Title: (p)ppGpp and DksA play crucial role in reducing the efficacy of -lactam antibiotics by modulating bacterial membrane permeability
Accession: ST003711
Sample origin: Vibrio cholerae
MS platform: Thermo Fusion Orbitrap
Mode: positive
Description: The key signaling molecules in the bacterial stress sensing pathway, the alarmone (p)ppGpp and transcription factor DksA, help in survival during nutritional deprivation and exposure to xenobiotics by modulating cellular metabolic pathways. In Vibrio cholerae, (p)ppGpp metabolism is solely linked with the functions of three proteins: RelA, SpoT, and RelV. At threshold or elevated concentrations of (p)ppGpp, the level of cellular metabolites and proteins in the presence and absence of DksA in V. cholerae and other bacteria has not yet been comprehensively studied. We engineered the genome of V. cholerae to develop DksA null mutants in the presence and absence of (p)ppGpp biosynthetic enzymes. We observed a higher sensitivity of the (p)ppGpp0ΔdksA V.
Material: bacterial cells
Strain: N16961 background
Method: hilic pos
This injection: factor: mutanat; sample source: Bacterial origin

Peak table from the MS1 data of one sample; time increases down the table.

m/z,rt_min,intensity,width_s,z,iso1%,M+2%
289.7771,1.64,1.3e4,14,-,-,-
340.6854,1.64,1.3e4,14,-,-,-
437.6424,1.64,1.1e4,12,-,-,-
398.6439,1.64,1.1e4,16,-,-,-
421.6683,1.64,9.4e3,11,-,-,-
299.0942,1.64,8.8e3,16,-,-,-
202.1802,1.64,7.6e3,51,-,-,-
721.5065,1.64,7.2e3,14,-,-,-
505.1835,1.64,7.2e3,16,-,-,-
452.3221,1.64,6.9e3,25,-,-,-
413.2172,1.64,6.4e3,21,-,-,-
789.4675,1.67,3.8e4,9,1,40,-
186.8283,1.67,2.5e4,19,-,-,-
188.8252,1.67,1.4e4,19,-,-,-
206.0668,1.67,1.4e4,39,-,-,-
371.3157,1.67,1.3e4,44,-,-,-
159.1129,1.67,1.2e4,23,-,-,-
289.1412,1.67,1.1e4,18,-,-,-
150.1125,1.67,1.0e4,57,-,-,-
118.0863,1.67,9.1e3,37,-,-,-
430.2438,1.67,8.4e3,27,-,-,-
903.4286,1.67,7.6e3,11,-,-,-
564.3380,1.67,7.3e3,27,-,-,-
502.2437,1.67,6.5e3,30,-,-,-
908.3843,1.67,6.3e3,9,-,-,-
878.5051,1.67,6.2e3,11,-,-,-
158.0964,1.67,5.8e3,12,-,-,-
139.1482,1.67,5.6e3,28,-,-,-
252.1806,1.67,5.6e3,23,-,-,-
256.2636,1.67,5.5e3,32,-,-,-
131.1179,1.67,5.5e3,14,-,-,-
796.7846,1.70,5.1e4,7,-,-,-
794.7873,1.70,4.1e4,12,-,-,-
819.7111,1.70,3.6e4,7,-,-,-
817.7138,1.70,3.6e4,9,-,-,-
484.2543,1.70,3.4e4,28,-,-,-
800.7787,1.70,3.2e4,12,-,-,-
136.0618,1.70,3.0e4,30,-,-,-
838.6435,1.70,2.8e4,7,-,-,-
815.7169,1.70,2.7e4,7,-,-,-
836.6462,1.70,2.5e4,7,-,-,-
840.6404,1.70,2.3e4,9,-,-,-
822.6690,1.70,2.1e4,5,-,-,-
821.7082,1.70,2.0e4,9,-,-,-
803.7370,1.70,1.8e4,7,-,-,-
859.5727,1.70,1.7e4,7,-,-,-
842.6379,1.70,1.7e4,9,-,-,-
861.5701,1.70,1.5e4,9,-,-,-
778.8134,1.70,1.4e4,7,-,-,-
866.5257,1.70,1.3e4,7,-,-,-
864.5282,1.70,1.1e4,11,-,-,-
843.5986,1.70,1.1e4,18,-,-,-
847.5936,1.70,1.0e4,7,-,-,-
857.5752,1.70,1.0e4,7,-,-,-
863.5671,1.70,1.0e4,7,-,-,-
880.5023,1.70,8.4e3,16,-,-,-
882.4990,1.70,7.9e3,16,-,-,-
241.1547,1.70,7.2e3,18,-,-,-
901.4313,1.70,7.2e3,11,-,-,-
283.2246,1.70,6.2e3,14,-,-,-
359.3713,1.70,5.8e3,11,-,-,-
537.1661,1.70,5.6e3,25,-,-,-
448.2544,1.70,5.6e3,23,-,-,-
100.1122,1.70,5.2e3,21,-,-,-
777.8523,1.72,6.4e4,7,-,-,-
773.8581,1.72,6.2e4,7,-,-,-
750.9316,1.72,5.2e4,9,-,-,-
798.7816,1.72,4.8e4,7,-,-,-
768.5383,1.72,3.7e4,12,1,46,-
779.8496,1.72,3.4e4,7,-,-,-
760.9170,1.72,3.1e4,9,-,-,-
122.0813,1.72,2.3e4,28,-,-,-
757.8843,1.72,2.3e4,5,-,-,-
738.9520,1.72,2.1e4,9,-,-,-
748.9348,1.72,1.6e4,7,-,-,-
736.9547,1.72,1.5e4,7,-,-,-
740.9489,1.72,1.3e4,9,-,-,-
80.0208,1.72,1.3e4,16,-,-,-
681.4837,1.72,1.3e4,27,-,-,-
301.1143,1.72,1.1e4,11,-,-,-
391.2844,1.72,9.0e3,34,-,-,-
534.2910,1.72,8.9e3,39,-,-,-
420.3191,1.72,8.6e3,25,-,-,-
215.1254,1.72,8.5e3,19,-,-,-
292.2200,1.72,7.2e3,50,-,-,-
368.2416,1.72,7.2e3,21,-,-,-
818.3595,1.72,6.9e3,34,-,-,-
734.9582,1.72,6.9e3,7,-,-,-
337.3143,1.72,6.8e3,37,-,-,-
297.2174,1.72,6.2e3,19,-,-,-
685.2039,1.72,5.7e3,76,-,-,-
287.2217,1.72,5.4e3,46,-,-,-
112.0506,1.72,5.4e3,19,-,-,-
282.2792,1.72,4.3e3,27,-,-,-
572.9898,1.75,2.1e4,9,-,-,-
573.9883,1.75,1.9e4,7,-,-,-
297.0583,1.75,1.5e4,21,-,-,-
663.4538,1.75,1.2e4,30,-,-,-
205.0641,1.75,1.2e4,9,-,-,-
490.2649,1.75,1.1e4,34,-,-,-
571.9913,1.75,1.1e4,19,-,-,-
575.9852,1.75,1.1e4,11,-,-,-
762.9147,1.75,7.3e3,18,-,-,-
480.2806,1.75,6.3e3,19,-,-,-
167.1180,1.75,5.6e3,7,-,-,-
172.1526,1.75,5.3e3,21,-,-,-
323.2987,1.75,4.8e3,34,-,-,-
72.0809,1.75,4.5e3,11,-,-,-
732.9960,1.78,2.1e4,39,-,-,-
113.1074,1.78,1.8e4,34,-,-,-
574.9869,1.78,1.5e4,19,-,-,-
895.0032,1.78,1.3e4,9,1,75,75
94.0323,1.78,1.2e4,11,-,-,-
893.0064,1.78,7.9e3,12,-,-,-
570.9930,1.78,7.6e3,16,-,-,-
158.9811,1.78,5.9e3,19,-,-,-
269.0995,1.78,5.9e3,28,-,-,-
343.2956,1.81,1.7e4,12,-,-,-
364.2613,1.81,1.1e4,9,-,-,-
90.0551,1.81,8.9e3,9,-,-,-
680.9936,1.81,8.5e3,51,-,-,-
111.0554,1.81,7.9e3,41,-,-,-
284.3312,1.81,7.8e3,11,-,-,-
311.0987,1.84,5.9e4,21,1,13,-
150.0550,1.84,2.5e4,12,-,-,-
83.0605,1.84,1.5e4,55,-,-,-
251.1503,1.84,1.1e4,23,-,-,-
625.9934,1.84,8.1e3,48,-,-,-
280.1625,1.84,5.0e3,35,-,-,-
168.0656,1.87,6.8e4,12,1,10,-
158.0812,1.87,1.6e4,23,-,-,-
629.9874,1.87,5.1e3,11,-,-,-
741.9843,1.90,2.7e4,72,-,-,-
176.0917,1.90,2.6e4,12,-,-,-
170.0812,1.90,2.2e4,16,-,-,-
303.9794,1.90,1.5e4,72,-,-,-
199.9699,1.90,1.1e4,71,-,-,-
627.9906,1.90,1.1e4,35,-,-,-
197.9728,1.90,1.0e4,69,-,-,-
214.1550,1.90,9.8e3,18,-,-,-
722.0159,1.93,1.3e4,55,-,-,-
272.1857,1.93,1.3e4,12,-,-,-
743.9821,1.93,9.0e3,74,-,-,-
880.5443,1.93,8.7e3,23,-,-,-
991.5431,1.93,6.7e3,53,-,-,-
334.3034,1.93,6.3e3,50,-,-,-
123.0918,1.93,6.0e3,12,-,-,-
148.0968,1.93,4.9e3,9,-,-,-
360.9773,1.96,4.2e4,108,-,-,-
728.0052,1.96,3.9e4,72,-,-,-
723.5320,1.96,3.5e4,67,-,-,-
883.5401,1.96,2.7e4,69,-,-,-
716.0256,1.96,2.4e4,55,-,-,-
882.5415,1.96,2.3e4,69,-,-,-
768.5382,1.96,2.0e4,11,-,-,-
881.5432,1.96,1.9e4,58,-,-,-
156.9840,1.96,1.5e4,41,-,-,-
714.0299,1.96,1.2e4,41,-,-,-
615.5284,1.96,1.1e4,58,-,-,-
727.5260,1.96,9.6e3,53,-,-,-
724.0140,1.96,8.6e3,44,-,-,-
428.0200,1.96,7.5e3,55,-,-,-
431.0157,1.96,7.0e3,9,-,-,-
205.0859,1.96,4.8e3,16,-,-,-
144.0656,1.99,9.9e3,18,-,-,-
413.9801,1.99,9.7e3,44,-,-,-
740.5667,1.99,6.9e3,11,-,-,-
464.9864,1.99,5.3e3,49,-,-,-
718.0220,2.02,2.6e4,72,-,-,-
305.9764,2.02,2.4e4,71,-,-,-
356.9826,2.02,2.2e4,72,-,-,-
161.0921,2.02,2.1e4,14,-,-,-
307.9735,2.02,1.6e4,71,-,-,-
567.5177,2.02,7.6e3,60,-,-,-
256.2384,2.02,6.9e3,9,-,-,-
879.5452,2.02,5.1e3,14,-,-,-
490.2334,2.02,5.0e3,9,-,-,-
482.3245,2.02,4.7e3,11,-,-,-
480.3086,2.05,5.9e4,14,1,24,-
720.0188,2.05,2.2e4,72,-,-,-
517.9894,2.05,6.6e3,69,-,-,-
884.0390,2.05,4.8e3,11,-,-,-
91.9665,2.08,1.3e4,74,-,-,-
108.9930,2.08,1.1e4,69,-,-,-
990.5453,2.08,8.8e3,19,-,-,-
682.9903,2.08,8.5e3,44,-,-,-
211.1190,2.08,7.9e3,16,-,-,-
657.0675,2.08,7.4e3,51,-,-,-
402.5168,2.08,7.4e3,53,-,-,-
993.5404,2.08,5.7e3,18,-,-,-
264.1079,2.08,5.4e3,21,-,-,-
651.3993,2.08,4.9e3,16,-,-,-
563.5236,2.11,5.1e4,69,-,-,-
724.5297,2.11,3.3e4,69,1,69,-
565.5207,2.11,3.0e4,67,-,-,-
130.0863,2.11,2.9e4,11,-,-,-
887.5338,2.11,1.2e4,67,-,-,-
616.5273,2.11,1.1e4,69,-,-,-
614.5297,2.11,8.3e3,62,-,-,-
485.0175,2.11,8.2e3,33,-,-,-
